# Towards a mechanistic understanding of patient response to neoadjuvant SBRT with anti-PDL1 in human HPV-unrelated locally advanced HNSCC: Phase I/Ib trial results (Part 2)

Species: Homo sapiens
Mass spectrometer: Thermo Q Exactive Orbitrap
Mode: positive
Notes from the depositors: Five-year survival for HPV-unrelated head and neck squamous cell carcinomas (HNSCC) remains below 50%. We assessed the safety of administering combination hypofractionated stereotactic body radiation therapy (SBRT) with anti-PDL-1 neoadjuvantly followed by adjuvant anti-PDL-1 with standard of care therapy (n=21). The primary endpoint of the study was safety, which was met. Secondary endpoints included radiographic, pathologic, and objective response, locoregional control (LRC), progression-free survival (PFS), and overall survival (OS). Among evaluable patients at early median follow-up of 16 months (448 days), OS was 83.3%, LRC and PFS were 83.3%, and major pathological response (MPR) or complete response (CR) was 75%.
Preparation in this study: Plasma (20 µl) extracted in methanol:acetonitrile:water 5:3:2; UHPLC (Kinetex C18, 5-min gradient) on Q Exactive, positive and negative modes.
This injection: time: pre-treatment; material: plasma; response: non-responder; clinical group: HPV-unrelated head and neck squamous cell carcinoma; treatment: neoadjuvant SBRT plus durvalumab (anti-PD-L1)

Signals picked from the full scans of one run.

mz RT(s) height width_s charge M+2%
214.180 196 2.4e3 7 - -
89.506 196 2.3e3 12 - -
252.174 196 1.9e3 6 - -
78.031 196 1.7e3 5 - -
195.157 196 1.7e3 4 - -
768.553 197 1.8e4 21 1 -
236.998 197 1.6e4 12 - -
790.535 197 8.6e3 9 1 -
123.964 197 6.4e3 24 - -
158.964 197 6.1e3 11 - -
838.509 197 5.5e3 15 - -
429.372 197 4.7e3 8 - -
866.539 197 3.9e3 10 - -
115.086 197 3.3e3 6 - -
776.557 197 3.3e3 5 1 -
782.060 197 3.1e3 8 - -
258.980 197 3.0e3 8 - -
836.669 197 2.8e3 10 - -
868.543 197 2.4e3 4 - -
185.988 197 2.3e3 6 - -
192.138 197 2.3e3 10 - -
751.573 197 1.9e3 9 - -
754.535 197 1.8e3 12 - -
355.281 197 1.6e3 4 - -
144.941 197 1.6e3 4 - -
763.508 197 1.5e3 4 - -
438.378 197 1.4e3 7 - -
213.983 197 5.6e3 19 - -
368.425 197 5.1e3 10 - -
550.628 197 4.2e3 2 - -
196.865 197 4.0e3 7 - -
890.538 197 3.6e3 6 - -
231.251 197 3.1e3 8 - -
822.539 197 2.5e3 7 - -
743.576 197 2.1e3 9 - -
790.620 197 1.9e3 7 - -
770.600 197 1.8e3 3 - -
106.001 198 2.6e3 16 - -
91.505 198 1.4e3 5 - -
792.549 198 2.9e3 5 - -
98.961 198 2.5e3 7 - -
218.978 198 2.4e3 10 - -
167.999 198 2.4e3 7 - -
110.020 199 2.7e4 39 - -
104.107 199 1.9e4 5 - -
185.983 199 1.3e4 11 - -
216.981 199 8.5e3 9 - -
140.986 199 7.7e3 17 - -
172.956 199 6.0e3 15 - -
227.010 199 5.1e3 3 - -
598.488 199 4.6e3 2 - -
172.976 199 4.1e3 59 - -
112.021 199 3.7e3 13 - -
867.543 199 3.0e3 4 - -
195.993 199 2.2e3 10 - -
482.404 199 1.6e3 3 - -
198.017 199 1.3e3 5 - -
554.462 199 4.7e3 2 - -
109.521 199 2.9e3 9 - -
226.951 199 2.7e3 10 - -
199.015 199 2.3e3 10 - -
203.933 200 6.0e3 9 - -
162.907 200 5.2e3 9 - -
175.098 200 3.8e3 5 - -
762.504 200 3.7e3 6 - -
231.928 200 2.9e3 13 - -
75.055 200 2.9e3 5 - -
152.047 200 2.4e3 12 - -
177.077 200 2.4e3 5 - -
80.948 200 1.7e5 12 - -
81.045 200 9.5e4 3 1 -
113.071 200 7.3e4 3 - -
121.974 200 7.1e4 13 - -
140.082 200 6.6e4 2 - -
82.945 200 5.3e4 12 - -
90.977 200 3.1e4 16 - -
179.093 200 2.5e4 4 1 -
123.971 200 1.9e4 13 - -
71.060 200 1.5e4 3 - -
84.057 200 1.3e4 7 - -
510.436 200 9.3e3 2 - -
96.922 200 9.0e3 8 - -
110.071 200 9.0e3 3 - -
140.904 200 8.8e3 10 - -
149.082 200 7.7e3 8 - -
107.967 200 7.6e3 10 - -
135.084 200 6.3e3 9 - -
120.056 200 6.2e3 6 - -
179.933 200 6.0e3 10 - -
100.039 200 5.0e3 6 - -
90.072 200 5.0e3 5 - -
148.935 200 4.8e3 7 - -
198.862 200 4.7e3 8 - -
102.055 200 4.6e3 19 - -
103.095 200 3.8e3 15 - -
216.923 200 3.4e3 11 - -
155.118 200 3.2e3 11 - -
131.082 200 2.6e3 4 - -
79.021 200 2.6e3 7 - -
197.103 200 2.3e3 9 - -
137.107 200 2.0e3 5 - -
139.087 200 1.9e3 3 - -
125.107 200 1.8e3 6 - -
164.998 200 1.8e3 10 - -
340.348 200 1.6e3 7 - -
99.055 201 3.4e4 3 - -
85.040 201 1.9e4 5 - -
98.071 201 1.3e4 3 - -
148.993 201 4.6e3 14 - -
96.056 201 4.3e3 4 - -
98.512 201 1.5e3 6 - -
185.988 201 1.3e3 7 - -
366.373 202 2.5e4 3 1 -
100.063 202 2.5e4 7 - -
484.354 202 1.4e4 4 1 -
427.339 202 1.3e4 2 - -
422.383 202 1.1e4 2 - -
182.985 202 9.4e3 21 - -
740.522 202 8.9e3 10 1 -
141.102 202 7.0e3 6 - -
117.066 202 7.0e3 5 - -
72.044 202 6.8e3 5 - -
72.068 202 6.3e3 4 - -
512.386 202 5.6e3 4 - -
471.365 202 5.5e3 3 - -
109.076 202 5.5e3 7 - -
108.056 202 5.3e3 3 - -
412.269 202 5.0e3 4 - -
466.410 202 5.0e3 2 - -
225.196 202 4.1e3 24 - -
795.068 202 3.8e3 3 - -
730.593 202 3.6e3 12 - -
798.540 202 3.5e3 2 - -
240.232 202 3.3e3 7 - -
139.050 202 3.2e3 6 - -
98.047 202 3.0e3 4 - -
248.170 202 3.0e3 20 - -
195.157 202 2.9e3 7 - -
268.263 202 2.8e3 18 - -
794.059 202 2.6e3 5 - -
496.339 202 2.5e3 7 - -
224.011 202 2.5e3 28 - -
214.253 202 2.5e3 4 - -
179.064 202 2.5e3 17 - -
126.066 202 2.3e3 4 - -
82.053 202 2.1e3 4 - -
109.022 202 2.0e3 11 - -
118.050 202 2.0e3 3 - -
116.082 202 2.0e3 10 - -
111.055 202 1.9e3 5 - -
87.100 202 1.9e3 23 - -
788.519 202 1.9e3 6 - -
84.056 202 1.7e3 6 - -
154.990 203 7.9e3 36 - -
284.294 203 4.7e3 3 - -
93.057 203 2.7e3 6 - -
468.420 203 2.5e3 5 - -
207.124 203 1.9e3 4 - -
188.978 203 1.6e3 6 - -
383.313 203 1.0e4 3 - -
378.357 203 6.2e3 3 - -
411.265 204 1.8e4 4 - -
489.310 204 9.9e3 4 - -
112.087 204 1.6e3 5 - -
339.287 204 2.9e3 2 - -
105.953 205 7.8e4 23 - -
310.310 205 4.6e4 2 1 -
99.092 205 2.1e3 13 - -
252.196 205 1.8e3 6 - -
171.943 205 2.4e3 31 - -
133.033 206 1.8e3 4 - -
148.987 206 1.5e3 13 - -
112.112 206 1.2e3 8 - -
110.522 206 2.3e3 17 - -
116.071 206 1.2e3 7 - -
175.098 207 5.1e3 5 - -
134.071 207 4.8e3 5 - -
131.962 207 2.3e3 12 - -
184.133 207 1.7e3 6 - -
178.159 207 1.5e3 14 - -
104.107 208 2.6e4 3 - -
81.045 208 1.0e5 2 - -
84.064 208 7.9e4 7 - -
638.336 208 6.3e4 2 1 8
140.082 208 6.1e4 3 1 -
666.368 208 4.9e4 2 1 -
369.351 208 3.9e4 3 1 -
99.055 208 3.7e4 2 - -
643.292 208 3.5e4 2 1 -
621.310 208 3.4e4 2 1 -
100.076 208 3.4e4 42 - -
114.091 208 2.5e4 58 - -
724.258 208 2.4e4 2 1 42
136.022 208 2.2e4 40 1 -
84.057 208 1.3e4 6 - -
659.265 208 1.2e4 2 - -
139.915 208 1.0e4 2 - -
79.990 208 9.8e3 3 - -
122.924 208 9.3e3 2 - -
680.347 208 7.0e3 2 - -
796.524 208 5.8e3 2 - -
112.896 208 5.6e3 2 - -
85.076 208 5.3e3 3 - -
359.240 208 4.9e3 3 - -
123.941 208 3.9e3 2 - -
172.152 208 3.8e3 3 - -
121.063 208 3.4e3 4 - -
164.143 208 3.1e3 17 - -
796.618 208 3.0e3 16 - -
89.507 208 2.4e3 7 - -
125.107 208 2.4e3 4 - -
225.138 208 2.3e3 4 - -
227.154 208 2.0e3 14 - -
391.284 208 1.8e3 4 - -
195.123 208 1.4e3 4 - -
296.294 209 5.9e4 3 1 -
163.098 209 2.0e4 4 - -
98.071 209 1.7e4 2 - -
138.066 209 1.5e4 4 - -
71.060 209 1.3e4 2 - -
110.071 209 9.7e3 2 - -
124.051 209 8.6e3 4 - -
120.055 209 6.6e3 4 - -
165.077 209 4.5e3 4 - -
130.533 209 4.1e3 5 - -
106.950 209 3.0e3 4 - -
252.174 209 2.6e3 17 - -
150.103 209 2.2e3 4 - -
770.601 209 1.6e3 5 - -
544.340 209 1.5e3 6 - -
797.587 209 1.4e3 5 - -
336.326 210 7.2e3 3 - -
129.958 210 1.8e3 15 - -
144.838 210 1.5e3 4 - -
133.530 210 2.0e3 4 - -
151.131 211 3.6e3 15 - -
299.110 211 2.4e3 16 - -
128.107 211 5.4e3 27 - -
151.123 211 2.4e3 7 - -
172.103 211 2.3e3 18 - -
228.196 212 1.3e4 18 1 -
261.130 212 2.0e3 4 - -
174.953 212 1.9e3 4 - -
109.522 212 1.6e3 4 - -
613.183 212 3.1e3 7 - -
228.232 212 2.5e3 13 - -
148.987 212 1.8e3 5 - -
340.348 212 1.7e3 5 - -
610.184 213 2.1e4 8 - -
213.146 213 9.8e3 43 - -
214.180 213 2.7e3 5 - -
814.627 213 2.1e3 12 - -
123.100 213 1.6e3 5 - -
91.505 213 1.6e3 10 - -
178.949 213 1.4e3 2 - -
198.185 213 1.3e3 4 - -
171.100 213 2.8e4 57 - -
217.979 213 8.7e3 11 - -
568.337 213 6.5e3 7 - -
547.357 213 5.7e3 15 - -
199.180 213 4.4e3 12 - -
200.070 213 3.9e3 7 - -
138.995 213 2.9e3 8 - -
115.095 213 2.3e3 12 - -
792.588 213 2.3e3 5 - -
182.018 213 2.2e3 8 - -
180.138 213 2.0e3 5 - -
256.263 213 2.0e3 11 - -
252.195 213 1.8e3 5 - -
140.011 213 1.6e3 6 - -
782.060 213 1.3e3 3 - -
145.127 213 1.3e3 3 - -
185.988 213 1.3e3 4 - -
84.057 214 9.6e3 4 - -
136.062 214 2.8e3 10 - -
748.526 214 2.6e3 11 - -
494.323 214 2.3e3 5 - -
746.604 214 2.3e3 9 - -
364.357 214 2.2e3 6 - -
496.339 214 2.0e3 3 - -
174.957 215 8.4e3 11 - -
551.424 215 5.4e3 2 - -
732.608 215 2.4e3 10 - -
116.082 215 1.6e3 4 - -
185.007 215 1.4e3 12 - -
116.071 215 1.2e3 5 - -
536.165 215 3.3e4 6 1 27
768.552 215 1.4e4 11 - -
281.164 215 1.3e4 22 - -
611.184 215 1.1e4 9 - -
862.624 215 1.1e4 4 1 -
612.182 215 9.7e3 6 - -
183.010 215 9.0e3 77 - -
884.606 215 7.8e3 4 1 -
559.092 215 7.7e3 6 1 -
774.541 215 4.6e3 5 - -
762.504 215 4.6e3 4 1 -
195.994 215 3.9e3 4 - -
757.622 215 3.5e3 6 - -
770.564 215 3.1e3 12 - -
112.021 215 3.0e3 6 - -
752.556 215 2.9e3 5 - -
788.671 215 2.8e3 11 - -
735.571 215 2.6e3 7 - -
91.006 215 2.4e3 12 - -
790.570 215 2.1e3 7 - -
135.117 215 2.0e3 13 - -
155.154 215 1.9e3 13 - -
124.087 216 3.3e5 49 - -
81.045 216 2.1e5 2 1 -
113.071 216 1.4e5 2 1 -
84.064 216 9.4e4 8 1 -
99.055 216 7.1e4 2 - -
100.063 216 7.0e4 2 - -
85.040 216 4.8e4 4 - -
98.071 216 3.2e4 2 - -
71.060 216 2.5e4 2 - -
181.014 216 2.3e4 13 - -
125.071 216 1.8e4 8 - -
84.044 216 1.6e4 14 - -
85.084 216 1.2e4 3 - -
100.039 216 1.1e4 2 - -
72.044 216 8.7e3 3 - -
109.076 216 7.8e3 3 - -
85.076 216 6.8e3 4 - -
360.362 216 3.8e3 4 - -
94.052 216 3.5e3 4 - -
776.557 216 2.7e3 6 - -
195.157 216 2.3e3 9 - -
763.594 216 2.2e3 13 - -
149.095 216 2.2e3 7 - -
185.989 216 2.0e3 6 - -
816.587 216 1.9e3 5 - -
98.512 216 1.7e3 6 - -
548.360 216 1.7e3 6 - -
140.082 216 1.3e5 2 1 -
163.098 216 4.5e4 3 - -
122.071 216 4.3e4 3 - -
179.093 216 4.2e4 2 - -
95.060 216 4.1e4 3 - -
136.087 216 3.7e4 3 - -
138.066 216 2.3e4 3 - -
166.097 216 1.9e4 8 - -
152.082 216 1.3e4 3 - -
148.087 216 1.3e4 3 - -
149.082 216 1.3e4 3 - -
110.071 216 1.3e4 3 - -
175.098 216 1.1e4 3 - -
120.056 216 1.0e4 2 - -
160.074 216 9.5e3 3 - -
135.079 216 8.8e3 3 - -
165.077 216 8.0e3 2 - -
82.065 216 7.3e3 3 - -
121.063 216 6.9e3 3 - -
218.103 216 6.8e3 3 - -
154.097 216 5.8e3 4 - -
76.039 216 5.4e3 3 - -
150.066 216 5.0e3 3 - -
167.093 216 5.0e3 4 - -
90.507 216 4.9e3 8 - -
127.086 216 4.7e3 2 - -
126.066 216 4.5e3 3 - -
87.055 216 4.4e3 3 - -
150.103 216 4.0e3 5 - -
138.103 216 3.5e3 4 - -
197.103 216 3.3e3 4 - -
189.113 216 1.7e3 3 - -
394.352 216 1.6e3 6 - -
161.082 217 2.6e4 4 - -
557.094 217 2.2e4 4 1 -
568.427 217 1.5e4 5 1 -
137.082 217 1.4e4 4 - -
134.071 217 1.3e4 5 - -
135.066 217 1.1e4 3 - -
200.093 217 8.5e3 5 - -
202.109 217 6.9e3 4 - -
595.493 217 6.1e3 4 1 -
123.055 217 5.8e3 3 - -
177.113 217 4.7e3 2 - -
174.128 217 3.3e3 12 - -
182.022 217 3.0e3 17 - -
133.063 217 2.5e3 15 - -
176.106 217 2.2e3 7 - -
541.119 217 2.0e3 4 - -
112.519 217 1.7e3 5 - -
198.017 217 1.5e3 7 - -
142.986 217 1.4e3 4 - -
617.475 217 8.4e3 8 1 -
612.520 217 3.4e3 4 - -
218.978 218 2.3e3 8 - -
215.983 218 1.3e4 12 - -
133.530 218 2.2e3 7 - -
81.045 219 8.3e4 4 - -
105.953 219 2.8e4 2 - -
132.035 219 4.8e3 13 - -
125.084 219 3.2e3 17 - -
152.047 219 2.8e3 11 - -
782.060 219 2.1e3 3 - -
429.318 219 1.8e3 4 - -
725.529 219 1.7e3 4 - -
